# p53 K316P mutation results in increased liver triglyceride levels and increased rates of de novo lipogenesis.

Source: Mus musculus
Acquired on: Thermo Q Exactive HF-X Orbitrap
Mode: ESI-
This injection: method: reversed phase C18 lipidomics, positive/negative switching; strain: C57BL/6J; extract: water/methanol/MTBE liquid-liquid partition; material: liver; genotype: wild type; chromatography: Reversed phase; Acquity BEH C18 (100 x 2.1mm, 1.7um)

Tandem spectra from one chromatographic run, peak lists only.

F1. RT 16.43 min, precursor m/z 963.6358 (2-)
{"data": {"210.017": 78, "225.185": 19, "227.202": 100, "309.433": 16, "849.020": 36, "849.511": 22}}

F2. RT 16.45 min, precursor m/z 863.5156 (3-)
{"data": {"216.687": 100, "435.021": 64}}

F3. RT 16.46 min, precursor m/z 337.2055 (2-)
{"data": {"60.798": 5, "96.959": 32, "216.038": 13, "251.834": 5, "266.987": 5, "268.984": 5, "276.991": 4, "296.998": 8, "316.982": 22, "337.206": 100}}

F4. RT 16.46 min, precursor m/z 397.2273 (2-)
{"data": {"60.662": 7, "71.449": 7, "96.959": 43, "99.750": 6, "121.359": 7, "147.179": 7, "218.853": 21, "313.113": 7, "376.981": 8, "397.226": 100}}

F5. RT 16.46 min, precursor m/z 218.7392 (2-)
{"data": {"61.010": 37, "66.896": 18, "132.990": 33, "154.991": 26, "170.987": 44, "175.853": 20, "178.992": 70, "190.991": 27, "198.981": 100, "198.999": 62}}

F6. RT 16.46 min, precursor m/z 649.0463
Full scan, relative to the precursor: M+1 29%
{"data": {"61.006": 28, "70.902": 16, "161.044": 15, "215.817": 16, "325.758": 17, "408.794": 16, "420.819": 18, "435.022": 18, "572.223": 18, "649.047": 100}}

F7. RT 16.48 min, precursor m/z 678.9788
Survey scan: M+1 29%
{"data": {"59.003": 4, "61.013": 7, "61.016": 6, "166.992": 100, "222.969": 4, "302.189": 11, "314.987": 17, "518.406": 4, "678.976": 15}}

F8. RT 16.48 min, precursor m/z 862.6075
{"data": {"61.015": 56, "61.018": 60, "209.944": 43, "213.013": 82, "302.193": 100, "340.362": 60}}

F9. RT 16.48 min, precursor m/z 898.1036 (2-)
{"data": {"157.011": 19, "221.620": 18, "227.201": 100, "679.409": 22, "1611.067": 21, "1644.602": 27}}

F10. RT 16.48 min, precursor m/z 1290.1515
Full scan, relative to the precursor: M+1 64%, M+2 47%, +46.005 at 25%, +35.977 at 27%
{"data": {"146.452": 94, "155.458": 89, "185.821": 87, "729.193": 100}}

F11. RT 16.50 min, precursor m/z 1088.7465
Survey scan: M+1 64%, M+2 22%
{"data": {"143.118": 49, "155.082": 53, "178.033": 28, "186.124": 26, "197.129": 100, "256.204": 57, "264.026": 23, "508.351": 33, "893.630": 32, "1088.748": 62}}

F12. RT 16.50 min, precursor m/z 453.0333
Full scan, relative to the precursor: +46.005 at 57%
{"data": {"61.007": 7, "61.010": 13, "112.984": 11, "143.010": 27, "195.071": 7, "213.014": 46, "239.011": 9, "262.810": 8, "453.034": 100}}

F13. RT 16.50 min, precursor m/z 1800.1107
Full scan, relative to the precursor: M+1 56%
{"data": {"158.926": 24, "302.189": 100, "410.841": 31, "713.567": 44, "1608.237": 30, "1800.135": 31}}

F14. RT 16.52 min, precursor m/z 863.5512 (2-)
{"data": {"61.008": 57, "61.012": 42, "76.326": 28, "105.687": 32, "118.795": 28, "150.233": 34, "167.314": 28, "173.424": 35, "213.015": 100, "214.319": 29}}

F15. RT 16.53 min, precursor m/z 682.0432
{"data": {"60.888": 53, "90.076": 28, "107.088": 28, "143.011": 38, "173.879": 35, "190.912": 35, "286.099": 38, "453.031": 100, "682.039": 64}}

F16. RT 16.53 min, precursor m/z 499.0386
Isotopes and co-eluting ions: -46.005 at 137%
{"data": {"125.097": 22, "259.749": 18, "265.845": 19, "453.034": 100}}

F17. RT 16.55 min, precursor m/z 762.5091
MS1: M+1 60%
{"data": {"217.241": 100, "225.100": 30, "295.306": 34, "417.476": 31, "524.111": 45, "535.648": 34}}

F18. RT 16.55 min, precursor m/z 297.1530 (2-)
{"data": {"60.964": 3, "102.956": 2, "183.012": 9, "184.018": 2, "214.941": 14, "228.988": 4, "248.994": 3, "256.985": 6, "276.988": 7, "297.153": 100}}

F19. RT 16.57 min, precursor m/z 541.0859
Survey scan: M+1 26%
{"data": {"56.928": 3, "144.963": 3, "195.024": 6, "213.014": 57, "236.957": 3, "257.002": 5, "497.096": 100, "497.179": 5}}

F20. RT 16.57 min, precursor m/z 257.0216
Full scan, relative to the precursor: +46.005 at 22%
{"data": {"114.102": 10, "209.003": 11, "213.014": 100, "216.989": 37, "218.953": 16, "228.988": 18, "236.996": 17}}

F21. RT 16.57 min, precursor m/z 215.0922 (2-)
{"data": {"60.657": 19, "116.995": 16, "125.872": 30, "128.995": 33, "166.993": 64, "175.000": 22, "182.860": 19, "194.987": 100, "195.006": 28, "218.939": 35}}

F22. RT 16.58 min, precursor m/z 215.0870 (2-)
{"data": {"50.548": 13, "89.799": 17, "94.627": 17, "125.873": 22, "128.995": 31, "166.992": 54, "182.859": 28, "194.988": 100, "195.005": 32, "218.931": 56}}

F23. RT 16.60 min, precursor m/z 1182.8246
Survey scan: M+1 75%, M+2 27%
{"data": {"143.118": 100, "155.082": 67, "189.956": 60, "200.911": 74, "961.217": 67}}

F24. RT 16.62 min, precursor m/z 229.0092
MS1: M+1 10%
{"data": {"229.009": 100}}

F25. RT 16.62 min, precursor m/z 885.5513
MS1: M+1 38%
{"data": {"217.214": 100, "434.901": 33, "619.641": 28, "624.417": 36, "695.783": 32}}

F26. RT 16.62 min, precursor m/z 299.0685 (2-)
{"data": {"213.014": 10, "215.666": 10, "215.690": 15, "232.985": 9, "238.992": 8, "250.992": 7, "253.254": 6, "257.021": 100, "278.984": 49, "299.068": 51}}

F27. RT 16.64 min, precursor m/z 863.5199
{"data": {"109.122": 46, "141.073": 46, "143.118": 60, "213.014": 100, "426.456": 53, "562.890": 53}}

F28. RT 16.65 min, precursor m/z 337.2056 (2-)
{"data": {"60.869": 3, "61.016": 6, "77.192": 3, "96.959": 34, "124.049": 3, "174.025": 3, "296.996": 7, "316.981": 20, "337.206": 100}}

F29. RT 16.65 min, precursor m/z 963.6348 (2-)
{"data": {"210.016": 92, "216.038": 41, "216.062": 44, "227.201": 100, "463.341": 25, "659.440": 20, "849.022": 28, "1503.692": 28}}

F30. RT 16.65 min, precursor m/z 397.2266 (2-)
{"data": {"61.011": 9, "89.827": 9, "96.959": 33, "129.330": 9, "216.032": 16, "216.064": 10, "280.125": 10, "339.204": 9, "376.985": 10, "397.226": 100}}

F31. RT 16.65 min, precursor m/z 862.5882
{"data": {"61.006": 100, "102.000": 52, "150.152": 52, "213.015": 60, "221.130": 69, "583.112": 51}}

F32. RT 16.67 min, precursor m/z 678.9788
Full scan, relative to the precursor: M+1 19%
{"data": {"61.015": 7, "97.001": 3, "166.992": 100, "194.925": 3, "290.089": 4, "314.986": 18, "317.151": 3, "418.084": 4, "622.622": 4, "678.980": 9}}

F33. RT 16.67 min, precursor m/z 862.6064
{"data": {"213.014": 31, "216.904": 100, "229.960": 20, "438.693": 23}}

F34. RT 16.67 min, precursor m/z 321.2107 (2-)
{"data": {"61.009": 7, "65.635": 3, "96.959": 42, "124.954": 3, "252.989": 4, "254.985": 3, "272.996": 3, "300.991": 9, "302.239": 6, "321.210": 100}}

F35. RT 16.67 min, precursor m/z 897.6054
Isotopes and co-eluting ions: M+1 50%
{"data": {"63.939": 22, "78.958": 100, "80.045": 19, "206.831": 23, "227.200": 21, "253.750": 19, "255.790": 21, "294.351": 22, "337.333": 21}}

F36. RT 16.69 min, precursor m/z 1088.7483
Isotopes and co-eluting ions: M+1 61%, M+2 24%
{"data": {"101.071": 34, "143.118": 52, "144.103": 34, "155.082": 41, "186.124": 31, "197.130": 100, "431.291": 28, "508.350": 28, "664.444": 34, "893.617": 33}}

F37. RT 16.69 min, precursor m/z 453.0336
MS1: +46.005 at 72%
{"data": {"61.008": 11, "61.012": 7, "92.994": 7, "112.984": 9, "126.905": 8, "143.011": 24, "213.014": 49, "319.691": 8, "436.908": 7, "453.034": 100}}

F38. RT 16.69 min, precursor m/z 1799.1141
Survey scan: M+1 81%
{"data": {"158.924": 100, "191.879": 38, "302.243": 86, "359.234": 40, "368.960": 38, "413.166": 39, "713.640": 57, "910.442": 46, "913.091": 39, "1799.104": 66}}

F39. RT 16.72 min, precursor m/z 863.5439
{"data": {"61.008": 52, "61.011": 52, "79.915": 34, "166.052": 35, "213.015": 100, "302.188": 72, "750.755": 45, "837.905": 39}}

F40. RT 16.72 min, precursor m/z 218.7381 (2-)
{"data": {"51.259": 22, "132.085": 21, "132.990": 22, "154.809": 20, "154.992": 39, "170.987": 55, "178.992": 55, "190.993": 26, "198.981": 100, "199.000": 47}}

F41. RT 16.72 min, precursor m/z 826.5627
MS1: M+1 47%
{"data": {"61.009": 100, "66.562": 42, "72.084": 48, "79.218": 41, "202.706": 42, "208.747": 44, "383.559": 44}}

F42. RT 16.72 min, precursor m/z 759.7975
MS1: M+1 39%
{"data": {"61.005": 100, "168.870": 62, "302.235": 100, "625.359": 64}}

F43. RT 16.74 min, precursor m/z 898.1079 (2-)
{"data": {"159.731": 22, "198.772": 19, "199.171": 25, "206.340": 24, "227.202": 100, "302.239": 40, "464.659": 23, "679.406": 31, "727.227": 25, "783.501": 31}}

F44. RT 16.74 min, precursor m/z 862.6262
{"data": {"61.009": 79, "64.075": 45, "103.001": 39, "213.014": 100, "358.366": 46, "685.874": 59}}

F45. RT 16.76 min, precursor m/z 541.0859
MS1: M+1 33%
{"data": {"87.027": 3, "195.024": 9, "213.014": 76, "257.005": 7, "485.890": 4, "497.095": 100}}

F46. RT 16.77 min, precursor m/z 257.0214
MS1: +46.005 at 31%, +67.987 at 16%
{"data": {"61.014": 27, "76.003": 9, "148.860": 12, "158.936": 10, "190.992": 11, "213.014": 100, "216.989": 37, "228.990": 18, "236.996": 15, "257.021": 56}}

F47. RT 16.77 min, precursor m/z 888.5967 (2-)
{"data": {"126.146": 26, "129.255": 28, "134.356": 28, "212.512": 28, "227.201": 100, "652.265": 31}}

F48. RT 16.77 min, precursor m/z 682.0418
{"data": {"51.978": 54, "61.006": 96, "213.014": 80, "284.245": 64, "453.035": 100, "453.098": 60, "478.701": 60, "682.039": 73}}

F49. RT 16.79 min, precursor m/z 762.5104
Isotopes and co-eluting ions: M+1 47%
{"data": {"61.012": 85, "61.015": 96, "132.955": 56, "243.739": 48, "249.001": 51, "258.960": 60, "302.183": 100, "352.921": 48, "385.453": 56, "733.653": 49}}

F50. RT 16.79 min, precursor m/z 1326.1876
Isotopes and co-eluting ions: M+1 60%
{"data": {"135.249": 28, "216.516": 100, "220.308": 29, "485.799": 36, "806.142": 38, "1326.188": 51}}

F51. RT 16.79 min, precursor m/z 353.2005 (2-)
{"data": {"60.721": 3, "96.959": 40, "100.761": 3, "217.259": 8, "266.986": 4, "272.998": 4, "284.067": 3, "312.992": 4, "353.201": 100, "357.671": 3}}

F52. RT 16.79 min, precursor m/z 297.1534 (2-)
{"data": {"60.718": 2, "144.964": 2, "183.011": 7, "184.020": 2, "217.242": 6, "228.989": 3, "248.996": 2, "256.984": 5, "276.986": 8, "297.153": 100}}

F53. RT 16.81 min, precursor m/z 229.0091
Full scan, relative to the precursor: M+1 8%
{"data": {"229.009": 100}}

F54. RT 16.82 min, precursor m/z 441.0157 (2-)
{"data": {"57.605": 5, "61.010": 13, "92.611": 6, "96.959": 14, "119.872": 5, "161.912": 5, "174.764": 5, "441.017": 100}}

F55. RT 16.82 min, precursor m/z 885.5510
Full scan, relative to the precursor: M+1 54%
{"data": {"66.473": 81, "81.579": 77, "85.609": 72, "179.661": 78, "209.769": 100, "241.012": 92}}

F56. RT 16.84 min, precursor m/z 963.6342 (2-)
{"data": {"210.016": 100, "216.684": 39, "216.708": 51, "224.341": 22, "227.202": 88, "328.810": 24, "849.021": 26, "849.526": 31, "924.485": 22, "1026.419": 24}}

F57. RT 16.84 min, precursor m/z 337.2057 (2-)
{"data": {"61.007": 4, "89.550": 4, "96.959": 27, "97.588": 4, "117.712": 4, "142.210": 4, "266.986": 8, "296.994": 6, "316.982": 19, "337.206": 100}}

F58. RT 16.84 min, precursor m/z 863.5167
{"data": {"87.094": 18, "100.888": 16, "213.014": 37, "216.051": 100, "322.300": 17, "451.155": 20, "488.081": 19}}

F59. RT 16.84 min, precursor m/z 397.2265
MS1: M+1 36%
{"data": {"61.009": 22, "93.967": 7, "96.959": 41, "356.981": 8, "397.226": 100}}

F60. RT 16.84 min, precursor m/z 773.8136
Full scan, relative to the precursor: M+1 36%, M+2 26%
{"data": {"56.058": 46, "56.952": 51, "61.004": 100, "61.008": 94, "269.820": 57, "302.238": 99, "463.819": 51, "478.805": 45, "722.890": 65}}
